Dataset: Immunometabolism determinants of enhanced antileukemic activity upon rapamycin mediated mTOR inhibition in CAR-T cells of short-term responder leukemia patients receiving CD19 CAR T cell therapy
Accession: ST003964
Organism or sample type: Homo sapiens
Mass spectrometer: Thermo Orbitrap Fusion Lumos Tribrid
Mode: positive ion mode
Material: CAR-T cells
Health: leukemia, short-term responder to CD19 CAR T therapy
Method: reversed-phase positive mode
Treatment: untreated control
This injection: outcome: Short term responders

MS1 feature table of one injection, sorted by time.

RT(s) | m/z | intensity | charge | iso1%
386 | 137.1325 | 6.5e5 | - | -
387 | 143.9590 | 3.6e5 | - | -
388 | 128.0192 | 4.4e5 | - | -
389 | 136.9532 | 6.2e5 | - | -
389 | 107.9504 | 4.5e5 | - | -
390 | 113.9637 | 1.3e6 | - | -
390 | 102.9702 | 7.6e5 | - | -
391 | 128.0192 | 3.9e5 | - | -
393 | 107.9504 | 5.6e5 | - | -
394 | 113.9637 | 1.3e6 | - | -
394 | 123.0804 | 4.5e5 | - | -
395 | 128.9507 | 5.8e5 | - | -
397 | 107.9504 | 5.8e5 | - | -
397 | 123.0804 | 4.3e5 | - | -
397 | 167.0554 | 2.7e5 | - | -
398 | 213.9227 | 7.1e5 | - | -
398 | 126.9505 | 4.4e5 | - | -
398 | 204.9279 | 3.8e5 | - | -
400 | 137.1325 | 6.4e5 | - | -
400 | 140.9820 | 2.8e5 | - | -
401 | 115.9700 | 2.9e5 | - | -
403 | 102.9702 | 7.8e5 | - | -
403 | 115.9700 | 2.9e5 | - | -
404 | 129.1274 | 2.7e5 | - | -
405 | 137.1325 | 6.9e5 | - | -
406 | 128.0192 | 4.1e5 | - | -
406 | 107.9504 | 5.3e5 | - | -
409 | 373.0806 | 6.7e5 | - | -
409 | 225.0431 | 5.0e5 | - | -
411 | 137.1325 | 6.6e5 | - | -
411 | 358.0675 | 4.0e5 | - | -
412 | 123.0804 | 5.0e5 | - | -
413 | 102.9702 | 8.1e5 | - | -
413 | 115.9700 | 3.1e5 | - | -
414 | 164.9481 | 3.9e5 | - | -
415 | 357.0671 | 1.6e6 | - | -
416 | 137.1325 | 6.6e5 | - | -
416 | 140.9820 | 2.9e5 | - | -
416 | 102.9702 | 8.2e5 | - | -
416 | 125.9862 | 8.1e5 | - | -
417 | 128.0192 | 4.1e5 | - | -
418 | 137.1324 | 6.5e5 | - | -
419 | 128.0192 | 4.0e5 | - | -
420 | 118.0862 | 1.5e6 | - | -
420 | 107.9504 | 6.1e5 | - | -
420 | 194.9435 | 4.8e5 | - | -
420 | 115.9699 | 3.1e5 | - | -
421 | 102.9702 | 8.0e5 | - | -
422 | 140.9820 | 2.8e5 | - | -
422 | 161.9695 | 2.8e5 | - | -
425 | 137.1325 | 6.3e5 | - | -
425 | 285.0098 | 2.7e5 | - | -
426 | 107.9504 | 5.6e5 | - | -
426 | 128.0192 | 4.0e5 | - | -
427 | 224.0634 | 5.9e5 | 1 | 11
428 | 115.9700 | 3.2e5 | - | -
430 | 107.9504 | 5.4e5 | - | -
432 | 140.9821 | 2.9e5 | - | -
433 | 146.9375 | 4.1e5 | - | -
433 | 137.1325 | 6.5e5 | - | -
434 | 102.9702 | 7.6e5 | - | -
435 | 153.9559 | 4.0e5 | - | -
435 | 115.9700 | 3.5e5 | - | -
435 | 118.0862 | 1.3e6 | - | -
435 | 143.9590 | 3.4e5 | - | -
435 | 371.0732 | 3.0e5 | - | -
436 | 113.9637 | 1.1e6 | - | -
436 | 125.9862 | 8.4e5 | - | -
436 | 102.9703 | 8.6e5 | - | -
439 | 107.9504 | 5.3e5 | - | -
440 | 125.9862 | 7.3e5 | - | -
440 | 126.9505 | 5.2e5 | - | -
441 | 137.1325 | 6.2e5 | - | -
442 | 115.9700 | 3.1e5 | - | -
443 | 144.9611 | 1.0e6 | - | -
443 | 117.9347 | 2.8e5 | - | -
446 | 330.1458 | 8.3e5 | - | -
446 | 125.9862 | 7.4e5 | - | -
446 | 140.9821 | 3.0e5 | - | -
447 | 113.9637 | 1.1e6 | - | -
447 | 107.9504 | 5.4e5 | - | -
447 | 137.1324 | 6.5e5 | 1 | 16
448 | 101.0961 | 2.8e5 | - | -
451 | 107.9504 | 5.7e5 | - | -
451 | 123.0804 | 4.3e5 | - | -
452 | 113.9637 | 1.2e6 | 1 | 3
452 | 128.0192 | 4.5e5 | - | -
453 | 299.0619 | 1.1e6 | - | -
454 | 125.9862 | 7.8e5 | - | -
456 | 137.1325 | 6.6e5 | - | -
456 | 299.0795 | 3.3e5 | - | -
457 | 107.9504 | 4.9e5 | - | -
457 | 126.9505 | 4.6e5 | - | -
457 | 143.9590 | 3.3e5 | - | -
457 | 136.9532 | 5.3e5 | - | -
457 | 128.0192 | 4.0e5 | - | -
459 | 123.0804 | 4.2e5 | - | -
460 | 375.0953 | 5.3e5 | - | -
462 | 153.1274 | 1.2e6 | 1 | 14
462 | 107.9504 | 5.0e5 | - | -
462 | 115.9700 | 3.1e5 | - | -
463 | 102.9702 | 6.5e5 | - | -
465 | 128.0192 | 4.1e5 | - | -
466 | 125.9862 | 8.0e5 | - | -
466 | 137.1325 | 5.9e5 | - | -
467 | 117.9661 | 2.8e5 | - | -
469 | 102.9702 | 6.1e5 | - | -
473 | 137.1325 | 5.9e5 | - | -
476 | 118.0862 | 1.5e6 | - | -
477 | 113.9636 | 1.4e6 | - | -
477 | 137.9869 | 5.3e5 | - | -
478 | 128.0192 | 5.3e5 | - | -
480 | 125.9862 | 8.6e5 | 1 | 6
480 | 137.9868 | 6.1e5 | - | -
480 | 107.9504 | 3.1e5 | - | -
480 | 138.9860 | 5.5e5 | - | -
483 | 128.0192 | 4.9e5 | - | -
484 | 135.9454 | 9.4e5 | - | -
484 | 123.0804 | 4.5e5 | - | -
484 | 102.9702 | 3.0e5 | - | -
484 | 152.0473 | 6.1e5 | - | -
484 | 110.0087 | 3.8e5 | - | -
485 | 140.9821 | 4.7e5 | - | -
485 | 132.0036 | 4.3e5 | - | -
486 | 137.1325 | 5.3e5 | - | -
488 | 123.0804 | 5.1e5 | - | -
489 | 137.9869 | 7.5e5 | - | -
489 | 122.0192 | 2.9e5 | - | -
490 | 128.9507 | 9.2e5 | - | -
491 | 125.9862 | 8.5e5 | - | -
491 | 236.9388 | 8.5e5 | - | -
491 | 140.9820 | 4.8e5 | - | -
491 | 132.0035 | 3.8e5 | - | -
491 | 130.0079 | 3.7e5 | - | -
492 | 137.9869 | 6.6e5 | - | -
492 | 139.9633 | 2.7e5 | - | -
492 | 113.9637 | 1.8e6 | - | -
492 | 137.1325 | 5.1e5 | - | -
494 | 140.9821 | 4.8e5 | 1 | 10
495 | 116.9662 | 1.0e6 | - | -
497 | 137.9869 | 7.0e5 | - | -
497 | 141.9787 | 5.4e5 | - | -
497 | 123.0804 | 1.3e6 | - | -
497 | 138.9860 | 6.4e5 | - | -
497 | 151.0353 | 3.7e5 | 1 | 14
499 | 140.9821 | 4.9e5 | - | -
500 | 182.9852 | 1.3e6 | - | -
501 | 128.9508 | 9.8e5 | - | -
501 | 194.1176 | 9.2e5 | - | -
501 | 137.1325 | 4.2e5 | - | -
502 | 167.9771 | 1.2e6 | - | -
502 | 125.9862 | 8.2e5 | - | -
502 | 217.9596 | 4.9e5 | - | -
502 | 132.0036 | 4.2e5 | - | -
503 | 130.9664 | 6.2e5 | - | -
503 | 150.0142 | 3.5e5 | - | -
503 | 239.1109 | 2.8e5 | 1 | 15
506 | 125.9862 | 7.8e5 | - | -
507 | 137.9870 | 7.3e5 | - | -
507 | 122.0964 | 4.3e5 | - | -
511 | 130.0079 | 3.6e5 | - | -
514 | 137.1325 | 3.7e5 | - | -
514 | 990.3485 | 3.2e5 | 2 | 80
515 | 178.1227 | 1.3e6 | 1 | 13
517 | 140.9820 | 4.3e5 | - | -
517 | 132.0036 | 4.0e5 | - | -
518 | 130.9664 | 5.7e5 | - | -
518 | 130.0079 | 3.9e5 | - | -
518 | 138.9860 | 6.0e5 | - | -
520 | 116.9661 | 4.3e5 | - | -
520 | 132.0035 | 4.2e5 | - | -
521 | 125.9862 | 7.1e5 | - | -
521 | 123.0804 | 4.7e5 | - | -
522 | 116.9662 | 4.0e5 | - | -
526 | 122.0964 | 1.7e6 | - | -
526 | 132.0036 | 4.0e5 | - | -
526 | 151.0965 | 2.9e5 | 1 | 10
527 | 130.0079 | 3.6e5 | - | -
528 | 125.9862 | 7.6e5 | - | -
528 | 145.0352 | 6.8e5 | - | -
528 | 123.0997 | 2.8e5 | - | -
532 | 329.1424 | 3.1e5 | 1 | 13
532 | 138.0914 | 2.8e5 | - | -
533 | 130.9664 | 5.4e5 | - | -
533 | 137.1325 | 3.3e5 | - | -
534 | 220.1181 | 5.5e5 | - | -
534 | 223.1161 | 5.0e5 | 1 | 12
536 | 144.9822 | 1.4e6 | - | -
537 | 138.0913 | 9.3e5 | - | -
538 | 158.0029 | 8.5e5 | - | -
539 | 144.9822 | 1.1e6 | - | -
539 | 247.1666 | 1.0e6 | 1 | 11
539 | 130.0079 | 3.6e5 | - | -
539 | 128.9507 | 8.5e5 | 1 | 3
540 | 125.9862 | 7.3e5 | - | -
540 | 124.0869 | 2.8e5 | - | -
541 | 118.0862 | 1.3e6 | - | -
542 | 123.0997 | 5.3e5 | - | -
542 | 130.9664 | 5.0e5 | - | -
543 | 132.0036 | 3.5e5 | - | -
543 | 137.1324 | 2.7e5 | - | -
544 | 123.0997 | 4.8e5 | - | -
544 | 222.1690 | 4.6e5 | - | -
546 | 137.0462 | 5.5e5 | - | -
547 | 256.0391 | 1.1e6 | - | -
547 | 188.0300 | 7.6e5 | - | -
547 | 265.0339 | 5.2e5 | - | -
547 | 373.1731 | 5.1e5 | - | -
547 | 125.5383 | 4.3e5 | - | -
547 | 261.0180 | 3.8e5 | - | -
547 | 223.0490 | 3.2e5 | - | -
547 | 289.0345 | 3.1e5 | - | -
547 | 233.0232 | 2.8e5 | - | -
548 | 495.1881 | 1.8e6 | - | -
548 | 252.0023 | 1.7e6 | - | -
548 | 501.1577 | 1.5e6 | 1 | 9
548 | 329.1213 | 1.5e6 | - | -
548 | 172.0588 | 1.4e6 | - | -
548 | 510.1525 | 1.2e6 | 1 | 8
548 | 250.0316 | 9.0e5 | - | -
548 | 357.0713 | 7.9e5 | - | -
548 | 248.0978 | 7.7e5 | - | -
548 | 137.0463 | 7.1e5 | - | -
548 | 232.0590 | 6.5e5 | - | -
548 | 181.0641 | 5.9e5 | - | -
548 | 361.0831 | 5.9e5 | - | -
548 | 356.0795 | 4.7e5 | - | -
548 | 140.0681 | 4.4e5 | - | -
548 | 365.0933 | 4.4e5 | - | -
548 | 238.0763 | 4.1e5 | - | -
548 | 274.0496 | 3.3e5 | - | -
548 | 342.1068 | 3.3e5 | - | -
548 | 302.1964 | 2.9e5 | - | -
548 | 357.0869 | 2.8e5 | - | -
548 | 532.1343 | 2.8e5 | 1 | 40
548 | 479.2104 | 2.7e5 | - | -
548 | 304.0870 | 4.6e5 | - | -
548 | 224.0074 | 3.5e5 | - | -
548 | 409.1374 | 3.1e5 | - | -
548 | 348.1240 | 3.0e5 | - | -
548 | 215.0602 | 2.8e5 | - | -
549 | 293.0290 | 9.2e5 | - | -
549 | 252.0270 | 3.0e5 | - | -
550 | 394.0513 | 3.6e5 | - | -
550 | 216.0813 | 2.9e5 | - | -
550 | 113.9637 | 1.4e6 | - | -
550 | 239.1109 | 4.7e5 | 1 | 15
552 | 118.0862 | 1.2e6 | - | -
553 | 141.9586 | 9.1e5 | - | -
553 | 123.0997 | 4.5e5 | - | -
554 | 240.1807 | 8.1e5 | 1 | 12
555 | 217.1047 | 1.4e6 | 1 | 9
555 | 125.9862 | 6.7e5 | - | -
555 | 130.9664 | 5.0e5 | - | -
556 | 236.9388 | 5.6e5 | - | -
557 | 123.0403 | 3.1e5 | - | -
557 | 140.9821 | 3.1e5 | - | -
558 | 243.1830 | 4.7e5 | 2 | 26
558 | 100.0757 | 2.7e5 | - | -
559 | 132.0036 | 3.1e5 | - | -
560 | 118.0862 | 1.4e6 | - | -
560 | 128.9508 | 8.3e5 | - | -
561 | 298.0970 | 1.3e6 | 1 | 12
561 | 145.0352 | 7.7e5 | 1 | 7
561 | 222.1490 | 2.8e5 | 1 | 15
562 | 125.9862 | 8.0e5 | - | -
563 | 138.0914 | 6.7e5 | - | -
564 | 125.9862 | 7.0e5 | - | -
565 | 196.1332 | 1.1e6 | 1 | 12
568 | 123.0997 | 3.5e5 | - | -
568 | 111.0202 | 2.8e5 | - | -
569 | 130.9664 | 4.4e5 | - | -
569 | 118.0862 | 1.4e6 | - | -
569 | 125.9862 | 7.1e5 | 1 | 4
570 | 128.9507 | 8.2e5 | - | -
571 | 123.0403 | 3.5e5 | - | -
571 | 190.9931 | 1.6e6 | - | -
571 | 181.0837 | 7.8e5 | 1 | 10
571 | 141.0910 | 6.2e5 | 1 | 9
572 | 123.0997 | 3.9e5 | - | -
573 | 256.1755 | 4.0e5 | 1 | 11
573 | 316.2118 | 2.7e5 | - | -
574 | 261.1309 | 7.4e5 | 1 | 8
574 | 284.2068 | 7.2e5 | - | -
574 | 171.9930 | 3.9e5 | - | -
575 | 136.1030 | 3.6e5 | - | -
576 | 162.9981 | 9.2e5 | - | -
576 | 182.1087 | 8.9e5 | 1 | 10
578 | 118.0862 | 1.3e6 | - | -
578 | 360.0607 | 6.1e5 | 1 | 11
578 | 343.0340 | 6.1e5 | 1 | 8
578 | 123.0804 | 4.8e5 | - | -
578 | 388.0919 | 4.8e5 | 1 | 15
578 | 130.1590 | 4.6e5 | - | -
578 | 365.0159 | 2.7e5 | - | -
579 | 130.9664 | 4.3e5 | - | -
579 | 123.0403 | 3.2e5 | - | -
580 | 125.9862 | 7.7e5 | - | -
581 | 132.0036 | 3.0e5 | - | -
582 | 138.0914 | 8.3e5 | - | -
582 | 123.0997 | 3.6e5 | - | -
584 | 130.9664 | 4.5e5 | - | -
584 | 123.0403 | 3.7e5 | - | -
585 | 113.9637 | 1.7e6 | - | -
585 | 246.1700 | 6.5e5 | 1 | 15
587 | 123.0804 | 5.1e5 | - | -
587 | 123.0997 | 3.4e5 | - | -
587 | 300.2017 | 1.7e6 | 1 | 13
587 | 283.1751 | 1.5e6 | 1 | 15
587 | 305.1573 | 5.0e5 | 1 | 13
587 | 328.2330 | 4.7e5 | 1 | 16
588 | 316.2119 | 6.7e5 | 1 | 17
588 | 360.2227 | 2.7e5 | - | -
589 | 113.9636 | 1.7e6 | - | -
589 | 128.9507 | 8.2e5 | - | -
589 | 123.0804 | 5.0e5 | - | -
589 | 314.1811 | 3.6e5 | - | -
591 | 199.9879 | 5.5e5 | - | -
591 | 111.0202 | 3.5e5 | - | -
593 | 125.9862 | 7.4e5 | - | -
594 | 138.0913 | 1.3e6 | - | -
596 | 123.0804 | 5.1e5 | - | -
596 | 143.0396 | 4.0e5 | - | -
596 | 111.0202 | 3.9e5 | - | -
597 | 123.0403 | 4.0e5 | - | -
597 | 214.1420 | 2.9e5 | - | -
597 | 114.0913 | 2.7e5 | - | -
598 | 138.0913 | 1.5e6 | - | -
598 | 457.2655 | 3.2e5 | 1 | 24
598 | 349.1832 | 3.1e5 | - | -
599 | 327.2013 | 1.1e6 | 1 | 15
599 | 125.9862 | 6.9e5 | - | -
600 | 123.0997 | 3.8e5 | - | -
600 | 232.1545 | 3.4e5 | - | -
601 | 113.9637 | 1.7e6 | - | -
601 | 130.9664 | 3.9e5 | - | -
601 | 180.0656 | 1.7e6 | 1 | 10
601 | 125.0597 | 6.5e5 | 1 | 11
601 | 358.2071 | 4.2e5 | 1 | 18
602 | 113.0961 | 3.7e5 | - | -
602 | 123.0403 | 3.6e5 | - | -
602 | 128.9507 | 7.5e5 | - | -
602 | 123.0804 | 5.7e5 | - | -
603 | 111.0202 | 4.2e5 | - | -
604 | 141.9586 | 7.2e5 | - | -
604 | 372.1862 | 4.9e5 | 1 | 22
604 | 115.0753 | 8.3e5 | 1 | 8
604 | 248.2221 | 4.6e5 | 1 | 15
605 | 263.1220 | 6.1e5 | 1 | 17
607 | 113.9637 | 1.7e6 | - | -
607 | 102.0338 | 3.2e5 | - | -
607 | 371.2274 | 7.6e5 | 1 | 16
607 | 448.2752 | 2.8e5 | 1 | 21
608 | 125.9862 | 8.3e5 | - | -
608 | 123.0804 | 7.1e5 | - | -
608 | 204.1230 | 3.1e5 | - | -
610 | 402.2333 | 4.1e5 | 1 | 22
611 | 146.9804 | 1.4e6 | - | -
612 | 139.9822 | 1.5e6 | - | -
613 | 416.2127 | 4.2e5 | - | -
613 | 212.1182 | 2.7e5 | - | -
615 | 415.2538 | 5.1e5 | 1 | 17
615 | 111.0202 | 4.8e5 | - | -
616 | 149.0233 | 3.5e5 | - | -
616 | 238.2014 | 3.2e5 | - | -
617 | 215.1254 | 9.0e5 | 1 | 11
617 | 193.1435 | 2.9e5 | - | -
618 | 123.0804 | 7.1e5 | - | -
618 | 446.2595 | 4.4e5 | 1 | 23
620 | 111.0202 | 5.4e5 | - | -
622 | 459.2800 | 4.3e5 | 1 | 24
624 | 118.0862 | 1.1e6 | - | -
625 | 490.2857 | 4.0e5 | 1 | 25
627 | 111.1168 | 3.4e5 | - | -
627 | 141.9586 | 6.2e5 | - | -
627 | 170.1175 | 2.8e5 | - | -
628 | 504.2650 | 3.8e5 | - | -
628 | 198.1277 | 2.8e5 | - | -
629 | 125.9862 | 6.6e5 | - | -
629 | 503.3062 | 3.1e5 | - | -
629 | 240.1807 | 5.2e5 | - | -
630 | 123.0804 | 1.0e6 | - | -
631 | 169.9773 | 9.2e5 | - | -
631 | 125.9862 | 6.9e5 | - | -
631 | 534.3119 | 4.4e5 | 1 | 22
634 | 128.9507 | 7.1e5 | - | -
634 | 547.3323 | 2.8e5 | - | -
634 | 118.0862 | 1.2e6 | - | -
634 | 548.2913 | 3.3e5 | 1 | 29
635 | 306.1914 | 7.9e5 | - | -
636 | 578.3383 | 3.0e5 | 1 | 29
637 | 123.0804 | 1.1e6 | - | -
637 | 167.0128 | 5.2e5 | - | -
637 | 278.1598 | 3.5e5 | - | -
638 | 283.1155 | 4.5e5 | - | -
638 | 608.3853 | 1.5e6 | 1 | 29
640 | 118.0862 | 1.0e6 | - | -
640 | 111.0202 | 6.2e5 | - | -
640 | 284.2068 | 3.9e5 | - | -
641 | 123.0403 | 4.1e5 | - | -
